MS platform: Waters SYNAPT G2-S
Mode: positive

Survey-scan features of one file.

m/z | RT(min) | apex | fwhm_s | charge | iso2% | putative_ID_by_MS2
112.053 | 7.24 | 2.9e3 | 20 | - | - |
216.054 | 7.24 | 2.8e3 | 20 | - | - |
136.014 | 7.24 | 2.3e3 | 20 | - | - |
110.035 | 7.24 | 1.7e3 | 20 | - | - |
251.009 | 7.24 | 1.6e3 | 20 | - | - |
118.087 | 7.30 | 4.1e5 | 31 | 1 | - |
152.057 | 7.30 | 2.0e4 | 16 | 1 | - |
322.054 | 7.30 | 5.3e3 | 16 | - | - |
228.952 | 7.30 | 3.9e3 | 23 | - | - |
135.030 | 7.30 | 3.1e3 | 16 | - | - |
220.117 | 7.30 | 2.9e3 | 16 | - | - |
306.081 | 7.30 | 2.0e3 | 16 | - | - |
133.032 | 7.44 | 1.8e3 | 20 | - | - |
240.110 | 7.44 | 1.7e3 | 13 | - | - |
176.876 | 7.49 | 1.6e3 | 20 | - | - |
195.036 | 7.57 | 3.0e3 | 20 | - | - |
229.155 | 7.71 | 2.5e4 | 52 | 1 | - |
230.186 | 7.71 | 1.1e4 | 12 | - | - |
799.246 | 7.71 | 4.9e3 | 36 | 1 | 72 |
141.048 | 7.71 | 4.7e3 | 20 | - | - |
282.067 | 7.71 | 2.5e3 | 20 | - | - |
178.144 | 7.71 | 2.5e3 | 20 | - | - |
200.122 | 7.77 | 1.3e4 | 16 | 1 | - |
276.181 | 7.77 | 8.2e3 | 16 | - | - |
100.076 | 7.77 | 1.7e3 | 16 | - | - |
281.107 | 7.83 | 6.7e3 | 15 | - | - |
216.171 | 7.83 | 6.4e3 | 15 | - | - |
137.071 | 7.83 | 6.3e3 | 12 | - | - |
237.117 | 7.83 | 4.1e3 | 20 | 1 | - |
201.934 | 7.91 | 4.6e3 | 48 | - | - |
364.904 | 7.91 | 3.4e3 | 32 | - | - |
348.930 | 7.91 | 2.3e3 | 36 | - | - |
473.936 | 7.91 | 1.6e3 | 48 | - | - |
120.102 | 7.96 | 1.3e5 | 17 | 1 | - |
138.055 | 7.96 | 6.1e4 | 25 | 1 | - |
102.092 | 7.96 | 4.9e4 | 17 | 1 | - |
262.165 | 7.96 | 4.2e4 | 21 | 1 | - |
119.118 | 7.96 | 3.1e3 | 17 | - | - |
122.071 | 8.04 | 1.1e4 | 21 | - | - |
144.048 | 8.04 | 9.4e3 | 21 | - | - |
379.142 | 8.04 | 7.5e3 | 17 | 1 | - |
335.153 | 8.04 | 5.4e3 | 17 | - | - |
265.111 | 8.04 | 3.9e3 | 21 | - | - |
185.960 | 8.04 | 2.9e3 | 52 | - | - |
310.969 | 8.04 | 2.1e3 | 17 | - | - |
169.986 | 8.04 | 1.8e3 | 48 | - | - |
332.956 | 8.04 | 1.7e3 | 36 | - | - |
233.063 | 8.04 | 1.6e3 | 25 | - | - |
833.008 | 8.04 | 1.6e3 | 17 | - | - |
204.123 | 8.10 | 3.1e5 | 17 | 1 | 1 |
145.050 | 8.10 | 3.1e4 | 17 | 1 | 22 |
136.076 | 8.10 | 1.5e4 | 20 | 1 | - |
119.049 | 8.10 | 9.7e3 | 15 | - | - |
123.044 | 8.10 | 9.3e3 | 20 | - | - |
165.055 | 8.10 | 7.6e3 | 15 | - | - |
182.081 | 8.10 | 4.3e3 | 15 | - | - |
160.097 | 8.10 | 3.3e3 | 20 | - | - |
281.050 | 8.10 | 3.0e3 | 20 | - | - |
435.984 | 8.10 | 2.2e3 | 32 | - | - |
773.074 | 8.18 | 1.3e4 | 20 | 1 | 34 |
414.000 | 8.18 | 1.3e4 | 25 | 1 | 14 |
288.985 | 8.18 | 8.3e3 | 25 | - | - |
251.036 | 8.18 | 7.4e3 | 20 | - | - |
376.050 | 8.18 | 6.2e3 | 20 | 1 | 15 |
501.064 | 8.18 | 6.0e3 | 20 | 1 | 17 |
539.019 | 8.18 | 5.8e3 | 25 | 1 | 22 |
163.978 | 8.18 | 5.2e3 | 25 | - | - |
789.046 | 8.18 | 5.0e3 | 20 | 1 | 31 |
398.031 | 8.18 | 4.8e3 | 32 | - | - |
398.020 | 8.18 | 3.8e3 | 32 | 1 | 28 |
523.045 | 8.18 | 3.7e3 | 20 | 1 | - |
148.004 | 8.18 | 3.7e3 | 25 | - | - |
273.018 | 8.18 | 2.5e3 | 25 | - | - |
664.028 | 8.18 | 2.0e3 | 15 | 1 | - |
189.018 | 8.18 | 1.7e3 | 25 | 1 | - |
126.022 | 8.24 | 8.2e4 | 25 | 1 | 5 |
108.011 | 8.24 | 1.4e4 | 25 | - | - |
163.969 | 8.24 | 5.3e3 | 40 | - | - |
811.029 | 8.24 | 3.9e3 | 28 | 1 | - |
626.079 | 8.24 | 3.7e3 | 20 | - | - |
188.128 | 8.24 | 3.2e3 | 17 | - | - |
134.118 | 8.24 | 3.1e3 | 37 | - | - |
273.005 | 8.24 | 2.7e3 | 25 | - | - |
124.025 | 8.24 | 2.2e3 | 40 | - | - |
435.978 | 8.24 | 2.0e3 | 20 | - | - |
200.127 | 8.24 | 2.0e3 | 12 | - | - |
751.091 | 8.24 | 2.0e3 | 15 | - | - |
832.237 | 8.30 | 8.7e3 | 81 | - | - |
311.159 | 8.30 | 8.6e3 | 12 | - | - |
835.236 | 8.30 | 4.1e3 | 60 | 1 | - |
205.068 | 8.30 | 2.3e3 | 25 | - | - |
148.097 | 8.30 | 2.2e3 | 20 | - | - |
762.214 | 8.30 | 1.8e3 | 48 | 1 | - |
506.206 | 8.30 | 1.6e3 | 12 | - | - |
760.218 | 8.38 | 8.0e3 | 53 | - | - |
833.238 | 8.38 | 7.5e3 | 68 | - | - |
123.055 | 8.38 | 4.3e3 | 16 | - | - |
168.044 | 8.38 | 3.3e3 | 16 | - | - |
130.087 | 8.38 | 3.0e3 | 13 | - | - |
344.031 | 8.38 | 3.0e3 | 16 | - | - |
141.066 | 8.38 | 1.8e3 | 33 | - | - |
248.149 | 8.43 | 9.0e5 | 21 | 1 | 1 |
189.076 | 8.43 | 3.2e4 | 16 | 1 | - |
203.053 | 8.43 | 2.0e4 | 21 | 1 | - |
103.039 | 8.43 | 5.7e3 | 16 | - | - |
111.056 | 8.43 | 2.3e3 | 16 | - | - |
202.069 | 8.43 | 2.1e3 | 20 | - | - |
157.061 | 8.43 | 2.1e3 | 16 | - | - |
226.180 | 8.43 | 1.7e3 | 48 | - | - |
110.072 | 8.51 | 6.8e3 | 16 | - | - |
156.077 | 8.51 | 3.0e3 | 12 | - | - |
130.050 | 8.51 | 2.7e3 | 12 | - | - |
212.105 | 8.51 | 1.7e3 | 13 | - | - |
162.112 | 8.57 | 5.6e3 | 20 | - | - |
218.139 | 8.57 | 1.8e3 | 20 | - | - |
758.219 | 8.65 | 1.3e4 | 81 | - | - |
116.071 | 8.65 | 5.9e3 | 20 | - | - |
219.026 | 8.65 | 4.9e3 | 28 | - | - |
204.134 | 8.71 | 5.5e4 | 20 | 1 | 1 |
158.129 | 8.71 | 3.8e3 | 20 | - | - |
186.106 | 8.85 | 2.0e5 | 17 | 1 | 4 |
268.051 | 8.85 | 1.9e5 | 17 | 1 | 10 |
230.096 | 8.85 | 1.2e5 | 17 | 1 | 4 | C9H16N3O2S+
127.033 | 8.85 | 3.6e4 | 17 | 1 | 5 |
497.138 | 8.85 | 3.5e4 | 13 | - | - |
164.988 | 8.85 | 3.0e4 | 17 | - | - |
176.128 | 8.85 | 2.5e4 | 17 | 1 | - |
457.167 | 8.85 | 2.1e4 | 17 | 1 | - |
184.090 | 8.85 | 2.0e4 | 20 | 1 | 4 |
306.007 | 8.85 | 2.0e4 | 17 | - | - |
180.983 | 8.85 | 1.4e4 | 17 | - | - |
224.062 | 8.85 | 1.1e4 | 17 | - | - |
495.123 | 8.85 | 9.6e3 | 17 | 1 | - |
284.889 | 8.85 | 6.9e3 | 13 | - | - |
246.933 | 8.85 | 6.3e3 | 13 | - | - |
240.900 | 8.85 | 6.0e3 | 17 | - | - |
208.978 | 8.85 | 5.5e3 | 17 | - | - |
245.106 | 8.85 | 4.7e3 | 20 | - | - |
283.062 | 8.85 | 4.2e3 | 17 | - | - |
308.004 | 8.85 | 4.0e3 | 13 | - | - |
209.038 | 8.85 | 3.7e3 | 13 | - | - |
340.856 | 8.85 | 3.3e3 | 13 | - | - |
228.080 | 8.85 | 2.9e3 | 20 | - | - |
372.751 | 8.85 | 2.7e3 | 28 | - | - |
326.110 | 8.85 | 2.7e3 | 17 | - | - |
310.115 | 8.85 | 2.5e3 | 17 | - | - |
690.569 | 8.85 | 2.2e3 | 25 | - | - |
398.094 | 8.85 | 2.0e3 | 17 | - | - |
201.116 | 8.85 | 1.9e3 | 17 | - | - |
218.939 | 8.85 | 1.7e3 | 17 | - | - |
176.875 | 8.90 | 1.7e5 | 28 | 1 | 21 |
245.161 | 8.90 | 1.0e4 | 21 | 1 | - |
452.698 | 8.90 | 8.6e3 | 28 | 1 | 55 |
314.787 | 8.90 | 7.7e3 | 25 | - | - |
590.609 | 8.90 | 3.9e3 | 25 | 1 | 79 |
508.664 | 8.90 | 3.6e3 | 25 | - | - |
705.129 | 8.90 | 3.3e3 | 32 | 1 | 57 |
316.785 | 8.90 | 3.2e3 | 25 | - | - |
510.661 | 8.90 | 2.4e3 | 25 | - | - |
180.872 | 8.90 | 2.3e3 | 25 | - | - |
256.895 | 8.90 | 2.2e3 | 17 | - | - |
297.144 | 8.90 | 2.1e3 | 12 | - | - |
552.654 | 8.90 | 2.0e3 | 25 | - | - |
412.762 | 8.90 | 1.9e3 | 25 | - | - |
468.728 | 8.90 | 1.6e3 | 20 | - | - |
779.148 | 8.98 | 6.4e3 | 35 | 1 | 63 |
370.753 | 8.98 | 5.5e3 | 28 | - | - |
160.901 | 8.98 | 3.5e3 | 44 | - | - |
160.097 | 9.04 | 3.9e4 | 25 | 1 | - |
100.076 | 9.04 | 3.3e3 | 28 | - | - |
233.079 | 9.04 | 1.8e3 | 40 | - | - |
436.725 | 9.04 | 1.6e3 | 28 | - | - |
344.206 | 9.04 | 1.6e3 | 20 | - | - |
194.118 | 9.12 | 1.8e3 | 37 | - | - |
143.082 | 9.18 | 1.6e4 | 17 | - | - |
417.244 | 9.18 | 9.9e3 | 17 | - | - |
836.241 | 9.18 | 1.8e3 | 15 | - | - |
275.160 | 9.24 | 1.6e4 | 15 | - | - |
192.123 | 9.24 | 5.1e3 | 24 | - | - |
186.112 | 9.32 | 1.3e4 | 20 | 1 | - |
241.155 | 9.32 | 7.2e3 | 45 | 1 | - |
255.127 | 9.32 | 2.9e3 | 17 | - | - |
169.134 | 9.32 | 2.8e3 | 32 | - | - |
230.248 | 9.32 | 1.8e3 | 37 | - | - |
178.108 | 9.32 | 1.6e3 | 17 | - | - |
129.066 | 9.38 | 1.8e4 | 17 | - | - |
132.102 | 9.38 | 3.7e3 | 17 | - | - |
762.227 | 9.38 | 1.6e3 | 48 | - | - |
154.134 | 9.46 | 2.1e4 | 13 | - | - |
198.124 | 9.46 | 7.9e3 | 13 | - | - |
240.232 | 9.46 | 3.3e3 | 25 | 1 | - |
213.123 | 9.46 | 3.0e3 | 21 | - | - |
194.154 | 9.46 | 2.5e3 | 28 | 1 | - |
124.087 | 9.46 | 2.5e3 | 20 | - | - |
226.180 | 9.46 | 1.9e3 | 33 | - | - |
149.024 | 9.46 | 1.6e3 | 21 | - | - |
469.095 | 9.51 | 7.6e4 | 13 | - | - |
137.046 | 9.51 | 7.1e3 | 25 | 1 | 7 |
471.095 | 9.51 | 6.9e3 | 13 | - | - |
162.451 | 9.59 | 2.9e3 | 20 | - | - |
